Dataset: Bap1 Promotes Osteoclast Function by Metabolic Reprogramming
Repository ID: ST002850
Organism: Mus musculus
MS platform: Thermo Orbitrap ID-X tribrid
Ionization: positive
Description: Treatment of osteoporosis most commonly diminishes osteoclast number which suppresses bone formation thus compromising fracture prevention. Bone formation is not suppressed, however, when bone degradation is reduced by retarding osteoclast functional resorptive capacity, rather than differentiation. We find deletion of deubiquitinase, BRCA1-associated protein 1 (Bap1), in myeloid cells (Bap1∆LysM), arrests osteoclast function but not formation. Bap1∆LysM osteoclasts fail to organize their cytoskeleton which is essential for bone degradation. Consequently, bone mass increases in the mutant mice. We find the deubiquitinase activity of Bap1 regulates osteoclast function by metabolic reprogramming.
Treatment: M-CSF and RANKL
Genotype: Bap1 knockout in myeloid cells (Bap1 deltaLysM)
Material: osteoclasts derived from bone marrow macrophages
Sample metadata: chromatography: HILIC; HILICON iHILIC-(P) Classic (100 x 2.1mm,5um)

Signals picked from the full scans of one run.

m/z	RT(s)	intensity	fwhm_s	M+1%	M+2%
92.037	12	7.8e5	6	-	-
146.980	12	2.5e5	6	-	-
74.096	14	6.3e5	11	4	-
92.037	18	8.8e5	38	-	-
122.096	18	3.8e5	17	-	-
604.385	20	4.2e5	9	36	7
122.097	37	3.4e5	10	9	-
212.095	41	5.1e5	28	-	-
884.543	50	8.8e5	8	56	-
886.558	50	7.2e5	8	46	-
792.575	50	4.9e5	8	43	-
860.543	50	4.4e5	8	56	-
814.558	50	4.3e5	10	46	-
492.324	50	4.0e5	8	31	-
766.559	50	3.8e5	8	39	-
862.558	50	3.7e5	8	49	-
813.575	50	3.1e5	8	27	65
811.560	50	2.0e5	8	-	-
770.553	50	1.9e5	7	-	-
838.559	51	2.0e6	10	47	28
330.246	51	1.1e6	8	17	3
836.543	51	9.3e5	8	54	-
812.544	51	8.1e5	10	50	-
356.262	51	5.8e5	8	20	13
358.278	51	3.0e5	7	16	-
810.528	51	2.9e5	10	52	-
790.559	51	2.8e5	10	45	-
339.289	51	2.0e5	10	28	-
385.274	51	2.0e5	8	15	-
904.590	53	7.7e5	10	49	16
902.575	53	6.8e5	10	53	-
511.303	53	3.3e5	7	27	-
788.544	53	2.8e5	10	50	-
876.559	53	2.4e5	8	47	29
363.220	53	2.0e5	7	24	-
557.288	53	1.9e5	7	30	-
367.132	55	3.5e6	7	16	4
359.164	55	7.0e5	7	24	-
331.205	55	3.1e5	7	-	-
341.154	55	2.3e5	7	-	-
453.369	55	2.1e5	7	-	-
309.127	56	1.1e6	7	-	-
92.037	56	7.2e5	32	-	-
450.270	56	4.3e5	7	-	-
323.109	58	1.7e6	7	-	-
526.314	58	5.4e5	8	-	-
601.335	58	3.7e5	7	-	-
226.180	60	2.0e6	7	-	-
244.191	60	9.8e5	7	-	-
198.185	60	2.6e5	7	-	-
531.408	61	1.2e8	5	33	5
680.480	61	1.4e7	7	41	12
750.543	61	5.7e6	7	48	16
663.454	61	5.0e6	7	35	-
724.528	61	4.9e6	7	37	14
564.429	61	4.9e6	7	36	-
419.229	61	4.7e6	7	20	-
670.468	61	3.6e6	5	-	-
766.538	61	3.4e6	7	45	-
768.553	61	2.2e6	7	46	-
716.401	61	1.8e6	5	-	-
792.554	61	1.7e6	7	39	-
776.559	61	1.6e6	7	37	21
748.528	61	1.5e6	7	60	-
589.461	61	1.5e6	5	-	-
794.569	61	1.2e6	12	65	-
740.523	61	1.1e6	7	-	-
764.522	61	1.1e6	7	44	-
741.526	61	1.0e6	7	34	-
722.511	61	9.7e5	7	-	-
660.372	61	9.4e5	5	-	-
790.538	61	9.2e5	7	49	-
647.459	61	8.4e5	7	-	-
173.479	61	7.8e5	10	-	-
548.301	61	7.2e5	5	-	-
775.547	61	5.6e5	5	-	-
738.507	61	4.5e5	7	50	-
716.522	61	3.2e5	8	-	-
779.578	61	3.2e5	7	-	-
342.239	61	2.7e5	5	-	-
738.543	61	2.7e5	7	-	-
745.557	61	2.5e5	22	-	-
171.113	61	2.5e5	10	-	-
891.428	61	1.8e5	7	-	-
373.244	61	1.8e5	12	-	-
371.316	63	1.9e6	7	25	-
315.253	63	1.8e6	7	-	-
302.207	63	1.7e6	7	16	-
512.504	63	9.5e5	5	-	-
604.385	63	8.6e5	8	42	-
354.285	63	5.5e5	5	-	-
408.293	63	4.5e5	5	-	-
235.913	63	4.1e5	5	-	-
233.915	63	3.8e5	7	-	-
144.982	63	3.5e5	13	-	-
420.332	63	3.3e5	5	-	-
403.255	63	2.7e5	7	-	-
209.154	63	2.4e5	7	-	-
574.319	63	2.3e5	8	-	-
354.337	63	2.0e5	5	-	-
